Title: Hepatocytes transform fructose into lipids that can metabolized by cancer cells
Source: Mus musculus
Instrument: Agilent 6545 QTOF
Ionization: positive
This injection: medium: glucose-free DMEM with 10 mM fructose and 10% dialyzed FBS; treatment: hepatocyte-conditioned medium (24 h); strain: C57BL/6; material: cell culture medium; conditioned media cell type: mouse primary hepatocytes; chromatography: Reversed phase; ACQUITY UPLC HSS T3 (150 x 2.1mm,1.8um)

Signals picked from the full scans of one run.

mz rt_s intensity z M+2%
425.3 299 3.5e2 - -
484.4 299 3.2e2 - -
1276.7 300 3.5e2 - -
321.2 300 3.5e2 - -
864.5 301 4.5e2 - -
512.4 301 2.7e2 - -
588.8 302 4.2e2 - -
704.9 303 2.9e2 - -
286.3 305 4.7e2 - -
390.9 306 3.9e2 - -
214.9 306 4.4e2 - -
1496.6 306 3.8e2 - -
462.8 306 3.0e2 - -
1342.7 307 3.3e2 - -
820.5 307 4.2e2 - -
908.6 308 2.8e2 - -
257.3 308 4.0e2 - -
572.4 308 3.9e2 - -
434.8 309 3.5e2 - -
644.5 311 3.9e2 - -
764.8 311 2.3e2 - -
1166.7 312 3.7e2 - -
616.5 312 3.6e2 - -
776.5 313 4.2e2 - -
702.5 313 4.1e2 - -
716.4 314 4.5e2 - -
299.3 314 4.0e2 - -
528.4 315 3.4e2 - -
610.8 316 3.6e2 - -
1078.8 316 3.0e2 - -
588.8 317 5.2e2 - -
484.4 318 3.5e2 - -
732.5 318 2.5e2 - -
600.5 319 3.8e2 - -
501.4 319 2.7e2 - -
615.5 320 3.6e2 - -
257.3 320 3.1e2 - -
556.4 321 5.0e2 - -
214.9 322 3.8e2 - -
659.5 322 2.7e2 - -
1342.7 323 3.5e2 - -
543.3 323 3.4e2 - -
462.8 325 2.7e2 - -
571.5 327 4.0e2 - -
1276.7 328 2.5e2 - -
786.8 328 3.1e2 - -
484.4 329 3.3e2 - -
512.4 329 5.4e2 - -
528.4 329 3.7e2 - -
214.9 330 3.2e2 - -
902.8 331 3.4e2 - -
434.8 331 2.8e2 - -
1144.7 333 5.6e2 - -
600.5 333 4.3e2 - -
660.5 334 3.3e2 - -
1166.7 334 3.7e2 - -
299.3 334 2.8e2 - -
236.9 335 2.9e2 - -
440.4 335 2.4e2 - -
616.5 335 3.1e2 - -
528.4 337 3.4e2 - -
1276.7 338 2.7e2 - -
264.9 338 3.1e2 - -
501.4 339 3.6e2 - -
804.5 340 4.8e2 - -
257.3 340 3.3e2 - -
716.4 341 4.3e2 - -
566.8 341 2.5e2 - -
892.5 342 3.7e2 - -
660.5 342 3.2e2 - -
424.4 342 4.8e2 - -
484.4 343 4.1e2 - -
1276.7 343 2.6e2 - -
512.4 344 5.6e2 - -
760.5 344 5.2e2 - -
462.8 344 3.1e2 - -
286.3 344 4.9e2 - -
515.4 345 3.6e2 - -
1320.7 345 4.6e2 - -
543.3 345 3.3e2 - -
293.3 346 5.2e2 - -
528.4 346 3.4e2 - -
299.3 346 3.1e2 - -
610.8 346 3.2e2 - -
483.4 347 3.4e2 - -
660.5 347 2.9e2 - -
805.5 347 2.5e2 - -
672.4 348 3.1e2 - -
434.8 350 3.4e2 - -
357.4 352 4.4e2 - -
515.4 353 3.2e2 - -
572.4 356 3.5e2 - -
528.4 357 3.6e2 - -
462.8 357 3.5e2 - -
660.7 357 2.9e2 - -
390.9 358 3.7e2 - -
501.4 359 3.2e2 - -
936.6 360 2.9e2 - -
1342.7 360 2.6e2 - -
716.4 361 4.2e2 - -
588.8 362 3.6e2 - -
321.2 362 3.1e2 - -
501.4 365 3.4e2 - -
333.3 365 2.6e2 - -
380.3 366 5.0e2 - -
1342.7 367 2.9e2 - -
377.3 368 4.0e2 - -
394.4 368 5.7e2 - -
286.3 369 3.5e2 - -
616.5 370 3.4e2 - -
376.3 371 5.6e2 - -
658.5 371 4.8e2 - -
214.9 371 4.2e2 - -
528.4 371 3.7e2 - -
1320.7 372 4.9e2 - -
298.3 372 3.6e2 - -
319.3 373 3.2e2 - -
588.8 373 3.2e2 - -
952.6 374 3.1e2 - -
484.4 374 3.5e2 - -
515.4 375 3.5e2 - -
672.4 375 3.2e2 - -
892.5 377 3.9e2 - -
489.2 379 5.3e2 - -
572.4 379 2.6e2 - -
588.8 380 3.3e2 - -
936.6 381 2.8e2 - -
1298.7 383 3.7e2 - -
528.4 384 3.8e2 - -
820.5 385 3.4e2 - -
864.5 386 3.9e2 - -
572.4 387 3.8e2 - -
1166.7 387 3.6e2 - -
257.3 387 3.8e2 - -
440.4 388 2.7e2 - -
786.8 390 3.0e2 - -
486.3 391 4.1e2 - -
515.4 391 4.5e2 - -
434.8 392 3.7e2 - -
237.1 392 3.4e2 - -
588.8 392 3.1e2 - -
390.9 393 4.0e2 - -
820.5 394 2.8e2 - -
908.6 395 4.2e2 - -
484.4 395 3.3e2 - -
672.4 395 2.9e2 - -
610.8 395 3.6e2 - -
1166.7 397 3.9e2 - -
632.8 397 3.6e2 - -
264.9 397 2.7e2 - -
1298.7 399 3.1e2 - -
864.5 400 3.5e2 - -
776.5 400 2.4e2 - -
501.4 401 3.2e2 - -
440.4 401 2.9e2 - -
293.3 402 4.5e2 - -
257.3 404 2.8e2 - -
572.4 404 3.3e2 - -
952.6 405 3.3e2 - -
236.9 405 3.5e2 - -
588.8 406 3.5e2 - -
820.5 406 3.4e2 - -
321.2 407 5.2e2 - -
1298.7 407 2.9e2 - -
498.3 409 5.3e2 - -
836.8 410 3.4e2 - -
430.4 411 5.5e2 - -
1320.7 412 3.7e2 - -
588.8 412 3.5e2 - -
438.4 414 5.6e2 - -
528.4 414 3.6e2 - -
257.3 414 3.2e2 - -
1166.7 416 3.5e2 - -
820.5 417 3.7e2 - -
588.8 417 3.2e2 - -
776.5 417 2.8e2 - -
864.5 418 3.8e2 - -
394.4 418 3.5e2 - -
501.4 418 2.4e2 - -
484.4 419 4.5e2 - -
590.4 419 3.1e2 - -
440.4 419 2.9e2 - -
400.4 420 4.3e2 - -
1320.7 421 3.5e2 - -
716.4 421 4.9e2 - -
411.2 422 3.5e2 - -
528.9 423 4.2e2 - -
214.9 425 3.6e2 - -
572.4 426 3.5e2 - -
776.5 427 3.6e2 - -
264.9 427 4.8e2 - -
484.4 427 2.6e2 - -
412.9 427 5.2e2 - -
864.5 428 3.6e2 - -
501.4 428 2.9e2 - -
836.8 428 2.7e2 - -
434.8 428 3.9e2 - -
660.5 428 3.6e2 - -
634.5 428 3.3e2 - -
805.5 429 2.8e2 - -
1100.8 430 3.9e2 - -
524.4 431 3.5e2 - -
484.4 431 3.2e2 - -
892.5 431 3.9e2 - -
704.5 432 2.4e2 - -
610.8 432 3.9e2 - -
257.3 433 4.0e2 - -
616.5 433 3.4e2 - -
528.9 434 3.4e2 - -
820.5 435 2.8e2 - -
864.5 436 3.3e2 - -
588.8 436 3.1e2 - -
528.4 437 3.4e2 - -
1012.7 437 2.7e2 - -
660.8 438 3.2e2 - -
1320.7 439 3.6e2 - -
836.8 439 3.1e2 - -
753.4 442 5.0e2 - -
588.8 442 3.1e2 - -
484.4 442 2.8e2 - -
660.5 442 2.7e2 - -
892.5 443 4.4e2 - -
697.3 444 4.5e2 - -
835.2 444 2.5e2 - -
908.6 444 2.6e2 - -
696.4 445 3.4e2 - -
678.5 445 2.4e2 - -
430.4 446 3.8e2 - -
776.5 447 3.2e2 - -
1012.7 448 2.5e2 - -
584.5 449 3.9e2 - -
528.4 449 3.5e2 - -
1320.7 449 3.0e2 - -
908.6 450 3.6e2 - -
660.8 450 2.6e2 - -
588.8 452 3.1e2 - -
214.9 452 2.9e2 - -
473.4 455 4.0e2 - -
434.8 456 4.8e2 - -
616.5 457 3.7e2 - -
1100.8 458 2.7e2 - -
430.4 458 5.0e2 - -
936.6 458 2.8e2 - -
257.3 459 4.6e2 - -
540.4 459 4.2e2 - -
456.8 459 3.6e2 - -
672.4 460 3.8e2 - -
1342.7 460 3.2e2 - -
610.8 460 3.8e2 - -
584.5 461 3.8e2 - -
1320.7 461 3.4e2 - -
265.3 461 3.1e2 - -
441.4 461 2.9e2 - -
214.9 462 3.6e2 - -
1166.7 462 3.7e2 - -
1188.7 462 3.4e2 - -
836.8 462 3.2e2 - -
892.5 463 4.0e2 - -
672.5 463 3.0e2 - -
756.4 465 3.6e2 - -
1012.7 465 3.5e2 - -
770.5 465 2.4e2 - -
660.8 469 4.1e2 - -
257.3 469 3.4e2 - -
473.4 469 3.2e2 - -
628.5 469 2.7e2 - -
528.9 470 2.2e2 - -
588.8 470 3.2e2 - -
864.5 470 2.8e2 - -
908.6 471 3.6e2 - -
716.4 472 3.7e2 - -
528.4 472 3.0e2 - -
434.8 474 3.5e2 - -
632.8 475 2.8e2 - -
820.5 475 2.7e2 - -
484.4 476 3.3e2 - -
528.9 477 3.7e2 - -
584.5 477 3.9e2 - -
496.4 478 4.0e2 - -
610.8 478 3.3e2 - -
455.5 481 5.0e2 - -
848.5 482 5.0e2 - -
214.9 482 4.0e2 - -
1012.7 482 3.9e2 - -
588.8 483 3.1e2 - -
281.3 483 2.7e2 - -
540.4 484 5.0e2 - -
572.4 484 3.9e2 - -
864.5 484 3.1e2 - -
257.3 485 2.9e2 - -
452.4 486 3.4e2 - -
528.4 487 3.1e2 - -
434.8 489 4.4e2 - -
632.8 490 3.1e2 - -
616.5 490 2.9e2 - -
224.9 490 2.5e2 - -
390.9 491 2.8e2 - -
298.3 492 4.9e2 - -
660.8 492 3.6e2 - -
528.9 492 3.2e2 - -
892.5 493 3.5e2 - -
528.4 493 4.1e2 - -
588.8 493 3.1e2 - -
455.5 494 2.8e2 - -
908.5 494 3.4e2 - -
722.5 495 2.4e2 - -
864.5 496 3.1e2 - -
610.8 497 4.5e2 - -
660.8 498 4.1e2 - -
440.4 498 3.8e2 - -
892.5 499 3.2e2 - -
214.9 500 4.6e2 - -
543.3 502 3.4e2 - -
452.4 503 3.9e2 - -
786.8 504 3.0e2 - -
689.5 506 3.3e2 - -
1012.7 507 2.8e2 - -
1166.7 509 3.6e2 - -
236.9 509 2.8e2 - -
610.8 510 4.2e2 - -
572.4 510 4.1e2 - -
528.4 510 3.5e2 - -
667.5 511 4.4e2 - -
786.8 511 2.5e2 - -
214.9 512 3.3e2 - -
858.7 514 2.7e2 - -
645.5 516 4.4e2 - -
572.4 519 3.3e2 - -
820.5 520 3.2e2 - -
632.8 521 4.2e2 - -
456.8 521 3.3e2 - -
484.4 521 3.2e2 - -
257.3 522 4.5e2 - -
730.6 523 4.0e2 - -
716.4 523 3.7e2 - -
610.8 524 3.9e2 - -
601.4 524 4.4e2 - -
1166.7 525 3.6e2 - -
430.4 525 3.3e2 - -
398.4 526 4.1e2 - -
601.9 527 3.6e2 - -
672.4 527 2.6e2 - -
632.8 527 3.1e2 - -
616.5 527 3.1e2 - -
660.5 528 2.8e2 - -
265.3 530 5.0e2 - -
848.5 530 3.8e2 - -
248.2 530 3.6e2 - -
257.3 531 3.9e2 - -
892.5 531 3.6e2 - -
686.5 531 3.9e2 - -
579.9 531 3.4e2 - -
229.2 532 5.5e2 - -
227.2 532 4.3e2 - -
1012.7 532 4.1e2 - -
236.9 532 3.6e2 - -
226.2 533 5.6e2 - -
266.2 533 4.3e2 - -
371.1 533 3.7e2 - -
209.2 533 3.6e2 - -
459.4 534 3.2e2 - -
425.3 534 3.1e2 - -
1166.7 534 2.9e2 - -
484.4 534 2.9e2 - -
836.8 536 4.4e2 - -
557.9 536 3.6e2 - -
557.4 536 5.7e2 - -
858.7 537 3.7e2 - -
936.6 537 2.6e2 - -
642.5 538 4.8e2 - -
528.4 542 3.8e2 - -
632.8 542 3.3e2 - -
535.4 542 5.4e2 - -
660.8 542 4.4e2 - -
1122.7 542 4.2e2 - -
574.4 543 5.2e2 - -
1012.7 543 3.5e2 - -
1166.7 543 3.5e2 - -
390.9 543 2.7e2 - -
908.6 543 2.7e2 - -
716.4 545 2.9e2 - -
610.8 545 3.9e2 - -
214.9 546 4.5e2 - -
660.6 547 3.3e2 - -
598.5 548 5.7e2 - -
528.4 549 3.6e2 - -
848.5 550 4.0e2 - -
513.4 550 4.2e2 - -
660.8 552 4.1e2 - -
716.4 552 3.2e2 - -
257.3 553 4.1e2 - -
484.4 555 3.2e2 - -
214.9 556 3.0e2 - -
892.5 557 3.3e2 - -
1144.7 559 4.2e2 - -
456.8 560 3.0e2 - -
672.4 560 2.7e2 - -
236.9 561 4.1e2 - -
616.5 562 3.1e2 - -
760.5 563 4.8e2 - -
